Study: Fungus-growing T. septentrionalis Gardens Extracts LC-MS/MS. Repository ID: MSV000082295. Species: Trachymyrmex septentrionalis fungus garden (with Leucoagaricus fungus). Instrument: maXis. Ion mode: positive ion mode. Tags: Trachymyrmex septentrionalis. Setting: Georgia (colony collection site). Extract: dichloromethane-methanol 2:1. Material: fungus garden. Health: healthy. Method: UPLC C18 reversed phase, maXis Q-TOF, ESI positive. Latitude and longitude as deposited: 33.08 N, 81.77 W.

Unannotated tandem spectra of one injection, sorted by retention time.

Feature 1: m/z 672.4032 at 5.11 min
    103.985|149
    159.078|308
    171.022|229
    185.096|1000
    185.140|145
    187.096|139
    199.116|154
    223.128|138
    229.080|123
    230.092|204
    234.989|149
    333.949|136
    339.050|141
    436.991|145
    530.826|136
    542.010|275
    589.978|130
    602.021|167
    602.089|244
    603.029|172
    623.021|330
    624.032|207
    625.030|136
    628.403|187
    630.415|160
    640.975|191
    654.380|128
    672.393|358

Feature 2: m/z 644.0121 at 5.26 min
    168.000|112
    186.959|122
    247.932|127
    250.945|122
    271.148|99
    294.130|203
    298.215|106
    298.883|124
    315.011|81
    327.001|131
    335.224|129
    345.008|106
    359.024|115
    361.240|106
    442.198|119
    447.951|92
    449.178|89
    467.220|97
    494.995|135
    515.970|89
    519.987|115
    530.997|97
    562.009|113
    570.995|122
    582.046|104
    602.020|781
    619.986|99
    644.005|1000

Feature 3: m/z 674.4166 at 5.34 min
    142.019|172
    144.003|94
    185.098|100
    186.069|62
    201.094|556
    209.117|127
    227.075|99
    233.953|117
    245.051|168
    245.084|1000
    245.174|100
    246.094|392
    269.942|97
    328.001|119
    351.160|106
    413.041|76
    430.996|114
    517.858|80
    538.814|96
    547.000|67
    562.992|84
    593.618|118
    602.039|195
    622.044|67
    633.374|66
    635.299|76
    635.373|88
    672.381|79

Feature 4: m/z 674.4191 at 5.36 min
    100.950|74
    127.069|96
    162.918|86
    169.110|126
    172.111|93
    186.105|97
    187.082|74
    200.080|116
    201.094|142
    202.103|89
    245.085|1000
    246.087|339
    249.144|89
    391.963|68
    441.251|102
    495.850|67
    523.132|83
    523.943|47
    533.102|71
    547.105|76
    553.392|68
    595.046|53
    597.175|76
    598.737|58
    602.034|176
    603.030|82
    611.941|108
    672.414|78

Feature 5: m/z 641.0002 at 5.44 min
    133.062|104
    133.085|151
    334.179|89
    338.991|128
    348.961|94
    376.006|114
    385.238|84
    392.249|125
    414.978|86
    419.040|84
    437.145|87
    437.194|259
    438.207|65
    452.057|79
    455.949|78
    458.028|78
    473.292|130
    517.992|76
    518.803|121
    529.020|121
    562.025|76
    584.241|84
    602.024|1000
    602.175|99
    603.075|79
    604.062|113
    631.025|96
    640.994|96

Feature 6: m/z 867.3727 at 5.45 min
    143.089|136
    158.964|118
    184.071|85
    304.936|99
    409.167|78
    422.978|133
    453.172|1000
    454.117|104
    454.174|214
    503.219|84
    566.795|71
    602.023|65
    608.026|79
    610.003|64
    628.973|78
    644.019|112
    658.862|87
    678.939|71
    713.951|101
    723.006|95
    768.471|76
    773.592|81
    782.372|62
    785.110|93
    788.274|84
    827.530|99
    833.126|135
    854.663|60

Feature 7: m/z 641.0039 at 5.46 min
    185.948|149
    303.181|170
    326.378|121
    348.909|161
    350.900|113
    352.881|140
    430.792|152
    435.957|108
    437.192|183
    440.870|119
    451.142|131
    459.190|99
    471.070|99
    506.733|94
    518.023|103
    538.000|271
    540.011|149
    543.035|101
    543.133|135
    555.242|101
    565.179|133
    582.022|151
    600.243|103
    602.025|1000
    602.115|110
    603.016|199
    638.283|113
    641.007|317

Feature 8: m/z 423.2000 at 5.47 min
    153.127|86
    166.022|99
    190.956|152
    232.978|162
    244.904|156
    251.121|119
    267.129|68
    269.937|89
    280.823|134
    281.131|190
    283.968|151
    297.134|91
    303.888|200
    331.233|93
    338.821|96
    341.244|129
    343.145|81
    377.013|174
    404.012|119
    420.077|58
    420.282|147
    423.197|1000

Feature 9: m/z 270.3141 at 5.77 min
    149.057|83
    158.187|225
    159.197|77
    174.945|31
    189.161|26
    270.313|1000

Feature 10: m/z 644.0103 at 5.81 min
    227.183|109
    230.091|124
    254.117|167
    281.096|190
    281.916|99
    307.255|117
    321.142|104
    333.144|115
    342.231|95
    356.125|136
    372.975|117
    446.170|108
    472.191|90
    473.332|117
    482.235|92
    483.335|115
    521.044|109
    522.250|108
    523.169|93
    537.985|93
    538.987|118
    541.985|111
    555.120|115
    582.009|167
    592.388|124
    602.025|470
    640.990|127
    644.012|1000

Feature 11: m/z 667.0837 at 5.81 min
    125.992|38
    149.007|28
    202.956|28
    222.986|30
    227.987|28
    310.981|26
    312.985|24
    314.162|28
    327.976|34
    331.947|36
    415.963|35
    426.264|25
    473.167|28
    477.999|93
    483.206|27
    493.954|29
    500.888|27
    539.968|58
    540.037|28
    558.003|41
    559.917|26
    601.993|24
    622.003|1000
    622.035|906
    622.909|37
    623.009|194
    623.967|56
    624.048|28

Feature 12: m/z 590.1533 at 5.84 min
    158.039|538
    184.051|383
    184.081|481
    185.051|393
    224.094|500
    224.112|360
    240.025|341
    241.092|313
    241.118|355
    243.138|388
    259.047|411
    280.141|1000
    289.150|406
    296.029|341
    296.063|500
    297.061|327
    307.169|318
    313.221|355
    313.273|341
    314.202|323
    326.082|570
    337.190|654
    339.121|425
    387.070|369
    388.984|477
    420.109|327
    474.192|752
    506.757|388

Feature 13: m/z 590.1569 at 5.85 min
    104.106|384
    107.094|216
    115.077|177
    138.069|163
    158.034|243
    167.045|219
    184.067|366
    210.968|196
    237.007|163
    240.100|753
    252.044|227
    280.145|1000
    291.153|203
    296.054|269
    319.191|643
    320.155|150
    325.117|146
    336.089|152
    337.191|561
    339.158|216
    339.261|148
    349.080|155
    355.257|168
    373.848|269
    382.188|258
    455.173|216
    473.190|419
    558.272|230

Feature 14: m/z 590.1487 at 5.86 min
    104.092|380
    105.109|571
    107.075|457
    119.049|370
    169.045|1000
    173.077|538
    180.958|391
    184.073|484
    240.119|418
    271.150|402
    280.149|891
    289.142|467
    296.057|402
    297.934|478
    319.196|984
    324.057|375
    336.090|429
    364.151|418
    399.185|386
    402.121|478
    455.166|522
    473.182|380
    489.022|375
    513.276|370
    514.734|625
    520.344|386
    547.240|364
    558.322|440

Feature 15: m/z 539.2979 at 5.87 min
    104.107|571
    106.108|80
    115.951|74
    149.038|69
    158.126|69
    184.072|105
    185.066|49
    240.088|64
    294.217|48
    337.192|77
    337.278|133
    338.299|49
    339.254|44
    354.988|54
    359.266|55
    371.174|87
    473.194|67
    483.257|1000
    483.334|46
    484.229|63
    486.695|43
    502.322|56
    503.346|46
    504.321|71
    509.802|58
    510.802|64
    511.754|57
    539.306|52

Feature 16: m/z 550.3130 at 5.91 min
    96.090|53
    109.082|43
    116.072|205
    121.099|41
    135.115|66
    137.129|36
    147.115|45
    163.142|45
    175.152|46
    180.146|44
    219.209|33
    263.236|121
    268.026|30
    283.959|35
    337.213|38
    337.234|47
    337.273|1000
    338.278|313
    373.101|25
    378.302|36
    392.000|67
    397.028|54
    455.183|30
    473.189|25
    474.973|30
    478.996|35
    494.002|34
    507.270|29

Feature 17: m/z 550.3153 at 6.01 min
    116.069|1000
    117.075|142
    134.079|215
    170.128|119
    175.157|102
    184.056|119
    196.035|137
    197.924|89
    203.033|151
    213.961|152
    214.046|106
    226.970|44
    252.113|96
    278.218|94
    299.887|78
    325.128|78
    337.275|811
    338.282|182
    350.912|123
    378.302|110
    518.357|129
    547.108|89
    547.362|94

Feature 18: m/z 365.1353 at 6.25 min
    149.130|109
    163.078|87
    209.084|153
    237.119|164
    278.114|120
    281.041|142
    298.830|98
    317.165|169
    323.215|184
    337.161|101
    345.212|175
    365.132|1000

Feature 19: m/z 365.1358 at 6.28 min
    131.046|524
    184.955|553
    202.103|562
    221.088|600
    221.877|562
    243.101|1000
    249.057|848
    276.227|381
    301.159|533
    317.184|533
    327.171|524
    329.197|553
    343.214|495
    361.273|505

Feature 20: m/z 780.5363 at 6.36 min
    124.998|71
    161.059|111
    183.987|72
    184.042|68
    184.071|1000
    185.076|70
    186.077|54
    209.119|91
    268.034|50
    301.189|66
    304.779|103
    318.112|56
    321.227|51
    337.105|54
    351.166|71
    377.181|53
    378.678|48
    385.233|64
    485.114|43
    517.242|78
    575.477|58
    597.491|75
    598.449|64
    637.924|77
    681.193|52
    701.320|65
    705.986|60
    724.366|68

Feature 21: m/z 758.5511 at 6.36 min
    111.115|140
    121.104|120
    140.071|96
    164.008|110
    166.065|110
    184.071|1000
    184.133|107
    185.073|157
    192.912|98
    199.056|117
    239.246|153
    313.059|101
    326.272|113
    350.269|92
    355.055|140
    471.163|129
    475.219|85
    476.250|120
    522.928|119
    545.249|98
    575.439|95
    575.530|96
    576.528|95
    588.965|128
    614.983|105
    644.009|215
    737.057|92
    738.084|101

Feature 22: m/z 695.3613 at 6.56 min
    104.102|17
    124.076|20
    136.912|17
    151.073|14
    237.151|15
    257.048|14
    265.068|12
    282.279|12
    337.274|14
    346.874|14
    356.185|24
    368.006|16
    378.161|19
    408.294|16
    411.937|14
    412.038|12
    427.220|19
    438.229|11
    457.307|16
    458.406|10
    495.364|13
    506.067|13
    523.064|13
    629.003|12
    644.111|12
    674.382|20
    679.346|10
    695.361|1000

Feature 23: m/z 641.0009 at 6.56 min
    104.144|275
    133.099|247
    168.045|190
    180.070|180
    195.098|237
    215.114|383
    227.103|161
    231.135|180
    237.159|218
    292.839|168
    321.097|310
    378.233|184
    384.185|158
    394.206|253
    406.964|256
    415.098|354
    423.825|225
    495.267|190
    496.676|177
    537.012|288
    537.052|269
    561.253|190
    591.417|282
    601.728|250
    602.026|1000
    603.033|228
    639.309|266
    639.409|323

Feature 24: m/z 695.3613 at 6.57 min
    115.080|21
    133.103|22
    136.119|21
    160.007|16
    160.115|17
    174.084|24
    184.078|16
    191.168|15
    212.138|30
    230.931|13
    251.009|17
    262.090|21
    285.936|25
    306.964|25
    337.284|12
    344.162|21
    363.959|12
    393.965|13
    405.231|12
    463.302|13
    500.958|17
    536.310|23
    558.235|18
    585.090|18
    622.056|13
    637.371|16
    677.419|21
    695.360|1000

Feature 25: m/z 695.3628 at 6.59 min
    183.113|469
    185.133|575
    192.874|372
    214.144|876
    224.023|398
    239.016|779
    240.159|912
    249.118|575
    259.217|407
    281.139|806
    292.050|894
    308.117|726
    339.211|540
    345.950|390
    357.279|513
    390.791|425
    467.326|425
    484.305|248
    500.695|1000
    554.021|327
    575.473|522
    599.128|301
    614.132|753
    622.052|575
    637.335|628
    638.124|540
    693.308|628
    693.391|425

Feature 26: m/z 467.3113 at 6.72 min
    166.126|74
    186.934|69
    200.110|82
    247.132|52
    278.883|102
    314.777|80
    339.160|151
    347.168|80
    357.178|60
    378.950|37
    379.167|49
    392.980|41
    394.160|70
    403.185|75
    407.239|53
    409.337|47
    421.199|133
    427.856|66
    437.263|81
    450.312|51
    464.294|78
    464.335|89
    467.312|1000

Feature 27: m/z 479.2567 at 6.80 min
    98.992|215
    127.029|212
    141.024|311
    156.056|775
    174.069|168
    177.980|168
    183.055|147
    183.086|228
    189.061|152
    197.113|277
    205.032|264
    206.039|188
    206.054|228
    207.038|309
    213.131|217
    274.817|257
    318.159|1000
    319.161|505
    322.311|191
    330.124|196
    350.151|175
    363.180|207
    366.130|162
    367.130|461
    368.122|188
    371.229|275
    391.212|162
    422.340|270

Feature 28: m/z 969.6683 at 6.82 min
    168.079|86
    177.111|96
    191.139|126
    192.075|184
    272.045|104
    318.162|147
    344.739|118
    367.134|151
    386.279|146
    438.232|123
    471.248|139
    479.267|193
    480.289|107
    481.265|142
    515.241|86
    533.226|107
    660.013|93
    667.124|135
    673.483|96
    778.305|105
    807.344|89
    837.156|132
    849.134|111
    863.982|135
    905.302|91
    935.382|86
    967.676|142
    969.667|1000

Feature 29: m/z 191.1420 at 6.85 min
    105.068|128
    107.929|195
    118.060|299
    118.910|179
    121.065|227
    136.102|171
    145.065|478
    146.074|487
    147.082|1000
    163.109|182
    174.876|219
    175.114|695
    176.097|238

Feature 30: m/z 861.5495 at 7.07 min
    109.105|47
    147.121|29
    221.183|30
    283.016|57
    287.149|29
    314.268|29
    369.301|30
    413.262|34
    440.888|42
    442.893|25
    489.690|40
    507.272|1000
    507.444|35
    508.277|265
    509.282|112
    510.290|29
    511.215|46
    523.262|27
    575.491|31
    577.532|28
    622.022|30
    723.277|31
    747.945|35
    752.395|26
    802.559|30
    806.437|35
    806.592|24
    857.511|27

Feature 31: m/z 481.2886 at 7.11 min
    109.063|146
    152.985|64
    161.128|107
    163.076|101
    179.118|136
    181.076|99
    185.100|87
    194.013|79
    260.912|121
    281.097|114
    282.110|94
    304.063|122
    309.120|101
    354.217|133
    355.220|547
    357.229|114
    359.127|119
    372.233|86
    373.231|104
    375.197|81
    395.211|112
    400.136|117
    401.203|92
    418.232|62
    479.224|82
    479.300|107
    479.335|92
    481.294|1000

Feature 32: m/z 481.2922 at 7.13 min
    207.020|225
    233.089|318
    259.231|166
    267.992|358
    281.109|242
    281.167|265
    282.087|162
    284.821|212
    285.086|202
    300.215|215
    314.161|215
    339.287|275
    341.162|185
    355.221|1000
    355.323|166
    356.227|202
    356.799|268
    362.229|219
    371.215|404
    373.214|378
    376.091|288
    390.281|192
    395.232|265
    398.176|305
    418.225|169
    437.130|176
    464.274|228
    479.270|745

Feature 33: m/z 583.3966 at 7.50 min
    95.087|105
    117.084|95
    140.986|74
    145.079|92
    186.944|51
    204.994|64
    216.851|105
    223.112|51
    230.019|81
    263.238|60
    264.218|80
    287.215|73
    304.287|63
    313.258|81
    339.230|73
    350.242|57
    386.218|57
    387.175|54
    389.251|58
    389.306|65
    431.048|76
    452.395|61
    496.344|56
    503.403|53
    523.368|59
    524.285|54
    558.034|52
    583.392|1000

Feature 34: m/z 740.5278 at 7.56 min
    109.106|157
    121.118|157
    135.116|112
    137.110|126
    147.083|143
    147.107|146
    149.129|129
    152.134|151
    172.047|124
    174.163|149
    245.245|152
    247.240|123
    265.287|126
    306.318|219
    462.397|113
    519.248|118
    599.372|170
    599.479|579
    599.522|1000
    600.463|154
    600.514|426
    600.559|200
    600.598|164
    601.496|197
    603.434|123
    603.513|228
    603.584|316
    643.530|115

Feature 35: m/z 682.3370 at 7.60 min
    240.073|123
    245.080|116
    337.022|120
    378.390|127
    393.138|372
    394.059|119
    394.135|253
    449.122|167
    470.161|155
    525.147|195
    525.189|120
    526.183|239
    526.247|376
    527.166|188
    581.250|462
    581.306|388
    582.192|246
    582.251|960
    582.285|1000
    583.248|220
    583.299|216
    589.440|158
    622.110|116
    637.298|318
    637.365|226
    638.303|506
    638.374|410
    639.308|182

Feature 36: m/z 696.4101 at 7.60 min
    147.119|52
    147.137|64
    158.104|70
    161.142|57
    183.021|56
    233.125|51
    336.999|84
    337.054|57
    338.026|54
    393.092|134
    394.107|55
    525.192|174
    525.240|143
    526.258|52
    581.190|163
    581.261|491
    581.347|103
    581.587|61
    582.214|68
    582.290|94
    582.324|106
    637.227|85
    637.306|212
    637.399|91
    638.274|73
    638.333|85
    638.376|120
    659.295|1000

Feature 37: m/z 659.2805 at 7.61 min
    159.130|508
    177.135|599
    226.107|475
    319.038|410
    319.189|336
    350.214|796
    391.109|426
    399.232|984
    441.085|303
    471.279|525
    502.421|550
    502.475|312
    520.488|631
    551.300|435
    559.036|361
    581.155|681
    581.269|910
    582.141|435
    582.205|992
    583.239|1000
    583.290|402
    584.277|303
    637.219|377
    638.612|361
    639.295|796
    639.372|336
    654.067|590
    656.508|385

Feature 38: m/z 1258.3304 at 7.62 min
    184.061|44
    352.305|52
    371.218|41
    430.195|50
    485.276|55
    538.139|50
    540.066|41
    610.874|39
    612.698|65
    621.236|42
    621.377|74
    621.852|79
    621.966|1000
    622.058|869
    622.293|41
    622.407|41
    622.975|121
    623.018|176
    623.063|162
    624.020|76
    624.083|61
    628.951|48
    646.430|50
    660.209|50
    701.295|62
    701.422|43
    806.610|41
    939.467|44

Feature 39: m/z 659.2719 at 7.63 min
    163.114|832
    196.836|551
    198.987|617
    211.167|561
    263.188|495
    326.201|682
    336.331|551
    364.790|580
    391.137|299
    393.089|505
    407.268|486
    469.130|701
    482.312|533
    502.420|514
    503.454|364
    520.556|551
    527.173|430
    541.962|757
    583.204|1000
    585.159|252
    595.366|542
    621.323|897
    657.275|336

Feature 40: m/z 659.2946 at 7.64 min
    140.900|1000
    200.148|496
    254.114|487
    345.224|644
    415.132|287
    418.271|617
    450.090|461
    499.160|713
    501.378|748
    502.446|269
    502.493|504
    506.329|365
    512.253|469
    527.188|478
    530.178|748
    561.477|313
    564.444|548
    581.217|278
    581.996|522
    607.450|556
    656.349|426
    656.443|391

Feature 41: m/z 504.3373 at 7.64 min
    142.161|194
    143.018|228
    145.095|207
    163.113|146
    177.052|189
    181.122|148
    193.117|156
    200.068|176
    208.091|210
    219.111|348
    236.126|476
    237.119|197
    238.127|148
    247.089|276
    289.122|182
    290.199|199
    298.118|184
    332.135|164
    332.172|419
    336.083|156
    388.267|153
    392.046|156
    392.205|353
    393.138|215
    393.211|202
    444.305|1000
    445.327|212
    467.339|146

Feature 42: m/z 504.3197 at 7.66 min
    135.077|288
    162.108|121
    163.118|318
    189.023|115
    190.117|185
    190.141|164
    191.104|185
    193.043|130
    207.079|113
    208.148|115
    216.096|126
    236.085|113
    236.122|533
    254.131|267
    279.061|128
    302.039|139
    305.103|122
    305.207|171
    330.094|164
    332.172|145
    345.229|136
    386.233|209
    400.197|141
    444.252|175
    444.312|258
    444.341|324
    502.338|169
    504.319|1000

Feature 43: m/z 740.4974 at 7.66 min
    120.975|131
    161.123|94
    162.023|93
    164.001|92
    189.148|87
    246.071|82
    263.213|86
    264.223|110
    265.242|202
    283.245|97
    307.269|137
    308.296|113
    314.167|82
    336.242|96
    337.307|211
    384.198|108
    437.243|109
    464.154|116
    599.472|1000
    600.411|138
    600.478|658
    601.475|267
    603.513|233
    603.567|92
    603.629|86
    604.855|83
    621.398|99
    737.478|94

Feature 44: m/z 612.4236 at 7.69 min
    135.124|85
    151.039|106
    175.016|112
    178.101|61
    223.120|94
    234.843|61
    245.161|71
    269.202|66
    276.230|86
    280.235|61
    281.055|26
    319.176|41
    358.056|43
    365.787|30
    389.253|44
    409.283|45
    443.376|86
    447.308|179
    469.186|40
    495.286|72
    504.243|71
    506.351|88
    545.429|42
    559.302|64
    563.304|50
    563.344|63
    567.412|38
    612.430|1000

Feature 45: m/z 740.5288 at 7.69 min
    120.967|107
    124.117|104
    184.072|126
    263.237|164
    264.237|98
    265.106|124
    265.252|116
    266.162|132
    275.002|129
    306.217|130
    306.275|182
    319.305|97
    337.210|120
    337.273|153
    338.277|116
    347.010|104
    410.217|155
    425.211|116
    567.206|106
    577.522|123
    597.349|106
    599.509|1000
    599.719|140
    600.503|615
    601.519|104
    602.522|130
    603.531|620
    603.592|97

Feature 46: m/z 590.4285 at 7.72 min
    108.085|457
    109.104|491
    157.126|419
    173.081|505
    175.130|376
    216.137|400
    233.168|438
    235.134|448
    245.146|519
    260.159|429
    262.147|519
    281.149|629
    281.205|381
    293.189|405
    295.182|581
    309.219|424
    314.210|395
    319.750|505
    331.211|1000
    377.193|491
    471.323|438
    511.093|386
    559.027|400
    570.203|433
    573.241|386
    587.307|605
    587.413|919
    588.547|395

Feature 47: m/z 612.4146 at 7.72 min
    143.068|488
    167.979|374
    174.996|524
    175.132|1000
    183.100|452
    203.116|458
    233.177|452
    253.135|386
    283.245|518
    295.197|434
    309.153|747
    313.208|470
    330.195|440
    331.188|440
    335.226|561
    336.191|548
    349.195|524
    389.256|765
    415.229|398
    447.297|916
    502.105|434
    529.864|542
    554.398|386
    567.346|386
    593.408|410
    610.235|494
    610.378|759
    610.506|452

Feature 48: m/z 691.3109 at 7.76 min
    109.074|27
    184.041|21
    184.066|54
    217.189|32
    225.133|31
    239.146|21
    239.229|23
    245.227|24
    263.219|27
    303.049|20
    319.191|22
    358.028|22
    383.305|25
    504.789|24
    515.799|27
    550.532|19
    573.383|23
    575.211|23
    575.471|23
    597.516|26
    615.295|23
    634.244|22
    635.255|30
    636.248|59
    638.303|25
    670.255|20
    689.304|27
    691.304|1000

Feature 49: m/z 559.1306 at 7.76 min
    147.078|183
    149.038|150
    182.080|168
    208.038|123
    225.049|276
    226.010|123
    239.143|145
    240.143|295
    267.972|125
    268.988|158
    269.990|204
    299.033|166
    300.059|127
    301.058|145
    301.205|162
    353.208|189
    355.057|123
    357.082|193
    358.066|162
    376.839|231
    463.193|156
    472.342|146
    489.392|141
    493.994|125
    506.154|166
    514.169|208
    557.211|179
    559.129|1000

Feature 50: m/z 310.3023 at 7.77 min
    116.108|25
    130.120|21
    228.228|1000
    229.203|36
    229.231|122

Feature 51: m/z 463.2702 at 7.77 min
    131.036|11
    131.067|14
    132.028|20
    148.856|9
    149.064|13
    157.062|10
    163.035|19
    165.158|9
    180.076|14
    261.730|15
    347.164|9
    349.004|7
    355.211|349
    355.342|11
    356.203|66
    357.173|17
    357.244|15
    366.186|8
    373.206|16
    383.241|19
    403.251|13
    406.238|15
    417.312|16
    447.197|9
    461.170|7
    461.197|14
    461.516|8
    463.271|1000
